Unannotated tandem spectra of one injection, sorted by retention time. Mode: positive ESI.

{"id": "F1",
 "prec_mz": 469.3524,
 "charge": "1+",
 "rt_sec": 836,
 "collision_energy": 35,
 "m_z": [186.069,246.134,261.166,265.107,306.798,307.881,320.936,322.059,335.058,354.076,367.821,451.544,460.234,460.895],
 "h": [29,30,41,24,53,23,34,37,100,25,27,69,34,31]}

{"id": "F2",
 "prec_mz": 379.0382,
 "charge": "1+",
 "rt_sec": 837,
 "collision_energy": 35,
 "m_z": [310.149,311.016],
 "h": [39,100]}

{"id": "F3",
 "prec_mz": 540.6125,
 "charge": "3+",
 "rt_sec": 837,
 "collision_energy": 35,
 "m_z": [251.218,319.394,378.352,404.364,444.868,462.008,480.131,519.871,522.252,523.379,661.716,736.341,747.245,994.028],
 "h": [26,33,25,56,100,65,28,69,41,53,81,44,22,32]}

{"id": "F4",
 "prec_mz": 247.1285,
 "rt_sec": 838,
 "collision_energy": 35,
 "m_z": [130.033,148.162,184.147,201.060,205.806,217.986,219.026,229.095,230.123],
 "h": [7,6,15,10,3,3,3,25,100]}

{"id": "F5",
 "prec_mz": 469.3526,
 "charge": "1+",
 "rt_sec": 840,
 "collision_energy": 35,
 "m_z": [307.056,308.084,321.878,349.952,363.882,402.763,412.334,419.761,424.943,433.203,440.318,450.750,451.399,452.094],
 "h": [65,55,54,34,38,48,23,61,88,27,69,55,100,22]}

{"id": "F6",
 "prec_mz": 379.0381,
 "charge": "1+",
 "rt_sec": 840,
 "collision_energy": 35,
 "m_z": [310.009,310.974],
 "h": [33,100]}

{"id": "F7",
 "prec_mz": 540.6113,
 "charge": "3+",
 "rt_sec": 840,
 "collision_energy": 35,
 "m_z": [309.937,346.886,367.126,411.240,417.083,448.842,454.218,491.747,497.821,514.528,523.117,525.611,532.635,729.003],
 "h": [43,85,51,50,61,34,45,49,68,49,34,100,79,43]}

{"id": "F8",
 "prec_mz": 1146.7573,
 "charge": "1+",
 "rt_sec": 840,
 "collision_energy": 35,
 "m_z": [1128.049],
 "h": [100]}

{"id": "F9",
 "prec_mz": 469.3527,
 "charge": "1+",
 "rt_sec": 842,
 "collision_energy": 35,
 "m_z": [145.920,162.037,179.200,251.157,348.215,388.385,392.114,399.491,440.474,450.937,452.062,457.269,459.444,460.340],
 "h": [32,29,29,45,98,47,27,61,78,100,42,62,35,32]}

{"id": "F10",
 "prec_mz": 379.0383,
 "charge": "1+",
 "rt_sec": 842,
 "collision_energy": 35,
 "m_z": [310.059,310.959],
 "h": [43,100]}

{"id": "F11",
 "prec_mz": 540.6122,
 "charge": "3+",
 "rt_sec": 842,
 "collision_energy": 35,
 "m_z": [383.602,409.105,425.448,464.812,476.345,496.667,512.085,523.132,525.609,582.570,736.298,753.050,788.884,936.425],
 "h": [55,50,46,48,59,84,63,83,77,64,60,53,100,48]}

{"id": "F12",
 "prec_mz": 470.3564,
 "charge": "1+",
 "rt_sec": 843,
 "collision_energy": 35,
 "m_z": [179.159,199.247,226.009,274.117,308.259,322.821,350.067,353.421,403.100,424.195,429.408,434.069,452.059,452.985],
 "h": [26,35,21,19,22,32,29,28,37,34,53,38,57,100]}

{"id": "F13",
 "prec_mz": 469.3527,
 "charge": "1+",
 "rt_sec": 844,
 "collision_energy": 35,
 "m_z": [210.005,333.116,340.139,350.821,358.932,362.873,395.313,397.435,406.134,423.142,424.498,434.319,451.070,460.931],
 "h": [8,14,10,11,10,13,13,23,11,7,17,9,100,22]}

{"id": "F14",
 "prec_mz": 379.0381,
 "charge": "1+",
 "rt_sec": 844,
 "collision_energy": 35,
 "m_z": [309.981,310.960],
 "h": [34,100]}

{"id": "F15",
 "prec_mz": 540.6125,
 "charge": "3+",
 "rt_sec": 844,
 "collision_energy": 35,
 "m_z": [308.224,310.198,356.037,366.137,412.257,418.992,421.647,441.050,464.837,516.340,522.970,673.685,680.276,736.302],
 "h": [15,15,10,23,11,16,18,16,14,16,12,41,16,100]}

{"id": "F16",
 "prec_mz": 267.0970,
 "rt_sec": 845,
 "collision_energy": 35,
 "m_z": [153.174,167.874,177.138,203.075,205.181,211.230,223.017,225.976,239.070,240.218,249.130,251.098,252.975,257.749],
 "h": [3,2,8,10,2,5,5,5,8,2,100,15,2,3]}

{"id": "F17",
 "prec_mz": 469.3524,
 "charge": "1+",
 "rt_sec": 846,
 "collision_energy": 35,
 "m_z": [235.011,318.217,329.180,333.289,354.141,403.816,412.304,423.247,425.180,434.086,442.449,450.797,452.121,459.977],
 "h": [18,21,22,22,21,14,42,60,18,18,25,100,47,40]}

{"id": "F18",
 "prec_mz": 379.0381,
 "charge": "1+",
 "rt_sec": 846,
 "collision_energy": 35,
 "m_z": [310.059,310.962],
 "h": [41,100]}

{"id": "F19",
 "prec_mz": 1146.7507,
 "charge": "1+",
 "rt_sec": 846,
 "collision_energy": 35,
 "m_z": [602.204,1128.251,1129.012],
 "h": [28,100,83]}

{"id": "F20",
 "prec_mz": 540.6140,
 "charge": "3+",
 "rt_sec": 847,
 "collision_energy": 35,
 "m_z": [409.374,410.965,456.174,476.533,491.140,497.918,506.008,511.020,521.972,526.616,627.473,688.993,736.533,1066.559],
 "h": [4,3,3,3,15,4,5,3,3,6,3,4,100,3]}

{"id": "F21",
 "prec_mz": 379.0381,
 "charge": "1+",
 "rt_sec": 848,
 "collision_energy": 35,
 "m_z": [310.063,310.954],
 "h": [38,100]}

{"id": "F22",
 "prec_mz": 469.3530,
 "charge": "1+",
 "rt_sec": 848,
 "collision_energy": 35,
 "m_z": [216.241,251.147,266.212,278.266,321.171,322.980,394.974,411.264,411.914,451.006,452.063,452.837,456.874,457.520],
 "h": [50,23,35,32,23,28,26,23,58,100,33,69,39,75]}

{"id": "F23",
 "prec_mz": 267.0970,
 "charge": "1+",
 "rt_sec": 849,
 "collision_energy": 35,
 "m_z": [153.001,193.030,207.182,209.123,211.057,226.036,231.265,236.939,239.088,240.033,249.260,251.155,252.052,258.245],
 "h": [11,4,12,4,6,16,7,10,20,8,100,16,7,8]}

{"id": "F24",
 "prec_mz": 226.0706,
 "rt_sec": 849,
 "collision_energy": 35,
 "m_z": [180.121,208.946],
 "h": [33,100]}

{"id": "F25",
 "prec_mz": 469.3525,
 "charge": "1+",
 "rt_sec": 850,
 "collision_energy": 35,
 "m_z": [343.809,349.945,367.097,374.046,394.074,399.066,402.432,412.222,423.944,425.718,432.377,433.192,433.803,450.977],
 "h": [88,50,40,60,58,65,95,41,57,80,53,69,53,100]}

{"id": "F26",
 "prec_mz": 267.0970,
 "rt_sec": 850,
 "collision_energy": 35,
 "m_z": [160.947,177.129,193.085,203.091,207.232,224.944,225.782,231.081,237.231,239.042,240.040,249.157,251.012,252.061],
 "h": [6,5,9,13,16,6,6,18,13,38,13,100,47,12]}

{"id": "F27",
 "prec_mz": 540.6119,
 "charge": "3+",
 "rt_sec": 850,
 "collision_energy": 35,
 "m_z": [206.216,213.223,299.068,328.062,377.920,378.864,448.261,469.794,504.693,520.510,522.323,523.288,736.480,813.359],
 "h": [40,20,18,34,17,28,23,19,18,23,63,27,100,18]}

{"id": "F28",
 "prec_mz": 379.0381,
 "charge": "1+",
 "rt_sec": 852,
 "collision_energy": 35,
 "m_z": [309.998,311.018],
 "h": [33,100]}

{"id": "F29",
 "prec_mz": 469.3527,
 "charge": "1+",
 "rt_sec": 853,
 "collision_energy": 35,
 "m_z": [166.185,167.097,293.059,339.954,341.293,354.816,381.196,405.438,413.822,425.238,427.356,441.311,451.211,452.473],
 "h": [43,50,37,45,39,60,100,60,38,65,76,44,54,44]}

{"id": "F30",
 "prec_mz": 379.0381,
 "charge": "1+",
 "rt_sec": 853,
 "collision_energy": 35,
 "m_z": [310.044,310.949],
 "h": [38,100]}

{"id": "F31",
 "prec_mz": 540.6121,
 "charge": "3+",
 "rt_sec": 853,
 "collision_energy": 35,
 "m_z": [241.220,294.229,306.377,328.243,348.125,386.321,411.134,472.082,495.020,522.796,736.252,745.860,795.813,1166.225],
 "h": [22,9,11,13,9,9,21,11,23,16,100,14,9,9]}

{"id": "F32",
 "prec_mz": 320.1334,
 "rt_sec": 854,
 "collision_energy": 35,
 "m_z": [109.077,112.101,141.115,158.171,180.069,207.229,230.999,256.980,267.113,284.052,302.180,303.123],
 "h": [15,4,100,20,6,2,2,2,29,7,60,33]}

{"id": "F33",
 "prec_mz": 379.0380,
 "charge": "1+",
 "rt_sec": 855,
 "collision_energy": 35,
 "m_z": [310.052,310.962],
 "h": [39,100]}

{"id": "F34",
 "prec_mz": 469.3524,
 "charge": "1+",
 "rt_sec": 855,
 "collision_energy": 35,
 "m_z": [136.170,251.275,275.979,354.856,371.189,389.963,414.148,425.678,427.181,436.446,448.748,450.930,454.217,455.307],
 "h": [35,40,39,62,24,33,31,28,31,40,58,100,31,38]}

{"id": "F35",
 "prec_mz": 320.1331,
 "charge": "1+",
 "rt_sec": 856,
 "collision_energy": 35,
 "m_z": [109.137,141.164,158.093,180.149,231.195,257.250,267.146,270.886,274.317,284.036,302.130,302.946],
 "h": [16,100,34,6,3,4,28,2,2,6,56,54]}

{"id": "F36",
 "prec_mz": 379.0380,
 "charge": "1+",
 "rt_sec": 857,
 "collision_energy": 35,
 "m_z": [310.136,311.009],
 "h": [43,100]}

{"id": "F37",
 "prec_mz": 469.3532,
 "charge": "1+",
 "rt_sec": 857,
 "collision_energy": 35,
 "m_z": [145.912,166.187,251.096,265.280,352.244,357.321,387.052,406.188,410.471,423.155,425.196,432.917,441.229,450.807],
 "h": [33,61,22,24,23,22,47,32,100,49,71,24,22,38]}

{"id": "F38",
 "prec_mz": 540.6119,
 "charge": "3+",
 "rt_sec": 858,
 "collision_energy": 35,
 "m_z": [264.361,274.284,281.072,409.408,469.135,471.779,474.619,495.105,502.621,504.738,522.510,524.060,727.964,736.466],
 "h": [17,9,11,57,26,21,11,10,48,11,62,15,31,100]}

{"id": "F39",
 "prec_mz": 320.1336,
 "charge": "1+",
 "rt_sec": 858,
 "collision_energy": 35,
 "m_z": [112.143,140.160,141.050,158.057,220.089,230.942,267.138,273.895,284.081,288.359,302.084,303.063,308.929],
 "h": [3,4,35,60,2,2,16,3,11,2,100,34,3]}

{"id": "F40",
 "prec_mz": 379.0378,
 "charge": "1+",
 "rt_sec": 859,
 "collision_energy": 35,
 "m_z": [309.988,310.948],
 "h": [32,100]}

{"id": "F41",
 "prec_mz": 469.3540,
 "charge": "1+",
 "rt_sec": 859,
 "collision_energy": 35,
 "m_z": [249.983,251.105,291.276,302.059,315.765,327.356,336.399,352.119,370.946,427.713,435.956,448.767,450.829,452.157],
 "h": [34,38,27,59,23,48,42,58,57,100,50,41,32,59]}

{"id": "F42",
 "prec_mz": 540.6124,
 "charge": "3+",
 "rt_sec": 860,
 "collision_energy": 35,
 "m_z": [166.418,224.215,409.158,413.452,474.425,482.510,491.745,520.473,523.300,525.697,602.691,736.518,737.291,1165.914],
 "h": [5,8,40,6,10,6,18,6,16,14,7,100,14,13]}

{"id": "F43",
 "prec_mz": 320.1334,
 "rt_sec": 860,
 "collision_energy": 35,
 "m_z": [158.126,187.116,188.091,224.095,256.196,267.005,270.886,273.092,277.094,284.003,291.823,302.055,303.111,311.025],
 "h": [66,5,4,2,3,4,3,2,2,18,3,100,30,11]}

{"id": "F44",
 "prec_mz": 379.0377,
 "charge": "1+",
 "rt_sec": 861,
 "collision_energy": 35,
 "m_z": [309.989,310.970],
 "h": [29,100]}

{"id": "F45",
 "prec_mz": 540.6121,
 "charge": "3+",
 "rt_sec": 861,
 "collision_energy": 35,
 "m_z": [166.005,378.123,379.266,384.296,404.846,409.242,499.089,505.024,512.497,522.271,581.394,640.325,714.926,736.451],
 "h": [10,15,12,16,10,85,13,16,16,45,10,14,13,100]}

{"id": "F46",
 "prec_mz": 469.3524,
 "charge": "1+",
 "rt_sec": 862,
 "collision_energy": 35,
 "m_z": [158.101,212.898,313.042,322.140,371.152,386.992,403.717,414.162,426.415,427.809,451.228,452.117,452.785,459.429],
 "h": [59,59,63,80,65,98,51,42,69,95,87,74,56,100]}

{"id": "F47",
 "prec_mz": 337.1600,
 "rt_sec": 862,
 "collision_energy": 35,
 "m_z": [158.052,187.044,223.238,273.032,291.251,296.191,305.268,310.956,319.228,320.126,321.115,322.140,328.660],
 "h": [100,2,2,3,3,4,4,5,46,8,3,5,3]}

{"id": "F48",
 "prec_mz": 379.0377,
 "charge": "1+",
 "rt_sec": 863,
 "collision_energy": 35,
 "m_z": [310.046,310.967],
 "h": [39,100]}

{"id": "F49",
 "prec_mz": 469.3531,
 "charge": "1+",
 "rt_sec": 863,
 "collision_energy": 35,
 "m_z": [140.119,242.111,266.235,307.172,348.073,368.997,371.844,410.405,412.865,423.221,425.206,433.074,451.139,460.782],
 "h": [68,34,30,69,36,53,47,60,30,52,64,79,100,88]}

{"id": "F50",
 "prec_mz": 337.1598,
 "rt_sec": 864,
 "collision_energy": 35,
 "m_z": [158.192,208.132,247.176,293.134,304.295,317.994,319.092,319.770,320.698,322.137,327.985],
 "h": [100,4,3,3,4,4,27,22,2,2,4]}

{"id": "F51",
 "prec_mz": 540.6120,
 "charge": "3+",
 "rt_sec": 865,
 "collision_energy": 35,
 "m_z": [399.580,409.355,411.522,432.408,477.227,490.933,512.294,513.483,521.995,584.109,671.923,725.904,736.469,1221.826],
 "h": [30,20,20,17,17,38,18,29,31,25,16,22,100,16]}

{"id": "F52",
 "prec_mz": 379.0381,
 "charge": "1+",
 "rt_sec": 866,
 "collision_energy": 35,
 "m_z": [309.987,310.949],
 "h": [31,100]}

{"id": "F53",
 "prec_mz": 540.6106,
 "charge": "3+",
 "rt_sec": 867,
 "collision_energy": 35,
 "m_z": [257.986,264.328,293.699,310.795,327.482,394.770,409.100,410.955,483.764,497.173,501.451,522.305,736.337,743.072],
 "h": [15,17,13,14,47,23,31,18,14,14,16,100,79,36]}

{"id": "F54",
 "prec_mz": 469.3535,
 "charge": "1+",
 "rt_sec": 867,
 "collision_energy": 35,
 "m_z": [166.102,240.826,288.135,322.353,351.120,356.904,360.825,371.402,381.247,394.008,428.135,429.106,451.010,452.185],
 "h": [28,27,19,21,20,20,17,14,17,38,15,65,100,40]}

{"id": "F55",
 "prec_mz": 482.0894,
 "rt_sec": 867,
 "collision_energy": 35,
 "m_z": [276.099,277.826,283.326,293.862,320.210,367.103,381.966,384.815,435.998,441.031,451.209,459.537,463.944,464.975],
 "h": [14,12,12,8,49,73,8,100,10,13,11,17,70,65]}

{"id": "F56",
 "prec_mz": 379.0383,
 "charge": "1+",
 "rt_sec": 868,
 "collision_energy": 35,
 "m_z": [309.984,310.946],
 "h": [30,100]}

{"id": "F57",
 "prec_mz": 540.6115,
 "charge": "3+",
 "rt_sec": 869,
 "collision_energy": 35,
 "m_z": [312.582,465.274,476.941,484.384,497.598,510.964,519.183,522.361,523.309,525.818,665.840,673.474,736.851,1137.721],
 "h": [34,70,28,54,58,25,30,15,33,31,17,18,100,37]}

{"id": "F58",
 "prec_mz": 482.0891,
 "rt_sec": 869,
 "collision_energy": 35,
 "m_z": [283.296,292.261,310.103,320.163,328.342,383.711,385.023,417.302,418.262,428.197,446.083,458.750,464.474,465.206],
 "h": [27,23,26,37,22,53,66,22,24,39,32,25,100,37]}

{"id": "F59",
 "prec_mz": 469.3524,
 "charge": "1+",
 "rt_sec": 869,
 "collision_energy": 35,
 "m_z": [200.143,209.247,249.212,337.895,346.927,351.064,369.087,371.222,420.923,423.174,430.340,441.727,451.134,460.656],
 "h": [30,28,34,28,46,32,62,40,29,25,25,25,33,100]}

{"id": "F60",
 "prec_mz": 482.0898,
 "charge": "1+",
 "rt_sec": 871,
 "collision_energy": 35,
 "m_z": [235.141,288.126,297.369,320.205,353.172,366.758,384.882,415.455,445.297,464.470,465.274,470.048,473.140,473.784],
 "h": [34,20,18,100,22,27,90,27,34,88,64,33,71,33]}

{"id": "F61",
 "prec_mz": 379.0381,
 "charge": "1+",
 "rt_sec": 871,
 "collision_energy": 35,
 "m_z": [310.007,310.968],
 "h": [29,100]}

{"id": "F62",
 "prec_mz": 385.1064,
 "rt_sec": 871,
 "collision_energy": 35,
 "m_z": [223.128,352.049,367.055],
 "h": [100,5,9]}

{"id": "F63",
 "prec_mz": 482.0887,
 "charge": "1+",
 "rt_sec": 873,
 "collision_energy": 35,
 "m_z": [213.251,233.880,239.087,273.230,300.177,316.686,320.188,363.161,384.974,397.282,463.265,463.975,465.015,469.923],
 "h": [9,9,10,9,12,12,100,10,64,9,23,52,54,18]}

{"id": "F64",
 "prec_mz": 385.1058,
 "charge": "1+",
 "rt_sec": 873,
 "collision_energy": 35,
 "m_z": [223.047,352.075,367.086],
 "h": [100,4,7]}

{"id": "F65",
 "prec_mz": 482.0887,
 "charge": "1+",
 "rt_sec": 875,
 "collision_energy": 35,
 "m_z": [166.183,253.099,283.346,320.222,331.019,384.854,414.212,441.115,445.361,446.157,457.257,463.367,465.143,473.470],
 "h": [18,17,16,100,16,27,20,25,14,23,24,23,21,25]}

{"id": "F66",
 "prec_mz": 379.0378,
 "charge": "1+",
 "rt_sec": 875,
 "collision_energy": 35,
 "m_z": [310.123,311.031],
 "h": [41,100]}

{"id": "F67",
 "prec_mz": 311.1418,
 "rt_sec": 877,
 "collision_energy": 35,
 "m_z": [120.156,146.172,166.089],
 "h": [6,3,100]}

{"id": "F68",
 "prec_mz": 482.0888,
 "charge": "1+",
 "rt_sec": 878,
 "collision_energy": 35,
 "m_z": [253.270,274.168,320.291,367.089,377.802,384.753,386.040,393.167,401.807,408.369,414.027,420.217,438.061,460.755],
 "h": [12,23,100,28,10,19,9,14,13,14,14,16,13,11]}

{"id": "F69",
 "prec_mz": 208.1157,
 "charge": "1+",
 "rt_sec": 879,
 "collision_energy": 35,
 "m_z": [128.161,134.172,138.162,145.174,151.128,152.079,167.002,176.185,180.085,184.980,188.099,190.138,191.077,193.141],
 "h": [2,28,23,11,39,56,100,4,17,26,4,65,27,6]}

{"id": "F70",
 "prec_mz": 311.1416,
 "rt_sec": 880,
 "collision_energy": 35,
 "m_z": [120.162,146.188,166.187,182.082],
 "h": [7,2,100,3]}

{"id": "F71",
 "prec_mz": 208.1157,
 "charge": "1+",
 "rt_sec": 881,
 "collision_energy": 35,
 "m_z": [108.127,145.095,147.101,151.039,152.143,161.921,166.002,167.099,176.169,180.232,185.013,190.102,191.196,193.072],
 "h": [5,7,7,34,78,11,10,100,11,16,25,50,23,4]}

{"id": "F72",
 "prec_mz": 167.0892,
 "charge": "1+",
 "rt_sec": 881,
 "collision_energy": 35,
 "m_z": [120.209,121.134,150.135],
 "h": [16,100,5]}

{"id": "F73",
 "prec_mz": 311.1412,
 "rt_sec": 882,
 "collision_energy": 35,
 "m_z": [120.082,146.100,166.071,182.109,264.989,283.069],
 "h": [7,3,100,10,3,3]}

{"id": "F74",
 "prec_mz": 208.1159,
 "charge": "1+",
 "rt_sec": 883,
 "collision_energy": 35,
 "m_z": [134.144,138.127,146.169,149.116,151.034,152.148,162.100,166.195,167.086,176.151,178.216,180.132,184.969,190.135],
 "h": [32,20,21,11,35,73,10,13,100,6,6,20,29,71]}

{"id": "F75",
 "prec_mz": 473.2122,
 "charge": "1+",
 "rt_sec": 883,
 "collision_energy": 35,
 "m_z": [181.091,274.238,308.047,309.350,310.238,327.094,343.914,360.187,397.354,398.107,454.990],
 "h": [3,3,100,4,4,2,23,4,2,18,9]}

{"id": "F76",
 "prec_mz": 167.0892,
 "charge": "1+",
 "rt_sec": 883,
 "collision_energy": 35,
 "m_z": [120.221,121.147,150.112],
 "h": [16,100,5]}

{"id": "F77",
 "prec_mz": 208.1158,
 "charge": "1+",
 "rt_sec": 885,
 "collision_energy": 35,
 "m_z": [89.081,133.066,134.069,138.130,144.966,146.192,152.185,163.150,166.885,174.051,185.042,190.149,191.164,199.089],
 "h": [10,19,36,23,12,38,59,8,100,4,34,62,4,8]}

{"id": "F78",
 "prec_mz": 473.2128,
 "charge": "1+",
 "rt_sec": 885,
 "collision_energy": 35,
 "m_z": [179.150,181.109,245.204,269.102,280.147,308.159,309.123,310.194,343.880,355.280,360.109,373.052,398.131,454.968],
 "h": [7,3,3,3,4,100,5,6,38,2,5,3,31,13]}

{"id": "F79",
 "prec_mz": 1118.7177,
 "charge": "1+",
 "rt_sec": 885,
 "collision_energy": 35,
 "m_z": [607.246,763.393],
 "h": [80,100]}

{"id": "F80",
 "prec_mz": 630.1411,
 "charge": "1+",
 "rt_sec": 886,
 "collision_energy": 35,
 "m_z": [223.281,271.276,382.159,385.063,415.210,436.172,450.206,465.330,557.327,584.428,599.432,609.254,611.420,618.548],
 "h": [16,19,28,37,42,42,17,28,100,28,27,29,22,48]}

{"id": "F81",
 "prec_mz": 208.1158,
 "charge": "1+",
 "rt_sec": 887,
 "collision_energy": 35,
 "m_z": [108.048,138.142,149.178,151.189,152.152,162.198,167.116,185.012,190.204,191.080,193.240],
 "h": [3,24,7,15,35,5,100,12,43,9,4]}

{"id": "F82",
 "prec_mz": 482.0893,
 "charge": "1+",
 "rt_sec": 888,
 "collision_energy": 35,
 "m_z": [226.212,270.284,275.283,308.241,314.365,320.211,331.165,384.774,404.269,417.256,436.147,454.125,464.272,465.101],
 "h": [6,12,6,12,14,14,9,100,10,16,8,7,29,26]}

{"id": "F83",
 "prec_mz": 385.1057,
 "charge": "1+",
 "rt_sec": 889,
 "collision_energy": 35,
 "m_z": [146.171,223.045,265.130,289.034,352.082,367.087],
 "h": [11,100,2,3,4,7]}

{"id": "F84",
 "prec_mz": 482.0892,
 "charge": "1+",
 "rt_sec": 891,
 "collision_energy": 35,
 "m_z": [229.010,240.766,258.997,283.312,285.008,335.771,367.969,384.408,385.024,425.123,433.293,445.994,463.953,464.872],
 "h": [17,25,11,23,11,21,21,21,100,16,13,30,42,100]}

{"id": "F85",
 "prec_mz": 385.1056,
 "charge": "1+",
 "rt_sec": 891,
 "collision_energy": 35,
 "m_z": [146.173,223.008,289.019,352.096,367.008],
 "h": [9,100,2,4,7]}

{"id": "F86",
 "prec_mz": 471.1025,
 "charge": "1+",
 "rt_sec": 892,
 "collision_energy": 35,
 "m_z": [162.186,179.085,199.221,239.054,256.101,267.006,274.162,278.205,308.076,325.127,342.079,396.081,407.070,453.071],
 "h": [2,8,4,2,3,8,5,4,24,5,100,63,2,24]}

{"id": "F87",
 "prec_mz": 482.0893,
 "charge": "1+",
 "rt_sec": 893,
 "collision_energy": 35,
 "m_z": [215.009,238.172,307.971,320.074,358.976,385.047,407.403,436.250,453.127,456.370,463.282,464.510,465.333,472.730],
 "h": [27,13,21,46,11,100,11,13,21,27,22,37,59,34]}

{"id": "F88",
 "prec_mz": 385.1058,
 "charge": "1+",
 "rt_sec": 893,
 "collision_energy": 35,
 "m_z": [146.153,223.069,289.093,352.101,367.056],
 "h": [10,100,2,5,6]}

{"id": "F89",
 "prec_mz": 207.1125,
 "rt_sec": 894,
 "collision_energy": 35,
 "m_z": [119.075,133.117,145.132,151.072,161.008,163.091,166.044,175.126,189.044,190.132],
 "h": [3,59,34,100,2,3,3,4,7,5]}

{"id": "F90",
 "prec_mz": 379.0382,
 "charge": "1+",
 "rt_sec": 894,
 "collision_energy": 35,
 "m_z": [310.011,310.982],
 "h": [32,100]}

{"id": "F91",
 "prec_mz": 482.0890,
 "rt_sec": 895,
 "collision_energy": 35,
 "m_z": [243.925,320.110,336.971,348.417,366.041,384.950,407.491,440.079,441.011,458.902,460.812,463.234,464.349,472.713],
 "h": [21,100,19,30,33,20,24,32,24,22,22,47,87,35]}

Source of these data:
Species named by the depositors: Brassica oleracea var. capitata
Mass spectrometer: LTQ-FT (Thermo Fisher Scientific)
Sample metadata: organism: Brassica oleracea var. capitata; cultivar: Kinkei201gou; tissue: leaf
Title: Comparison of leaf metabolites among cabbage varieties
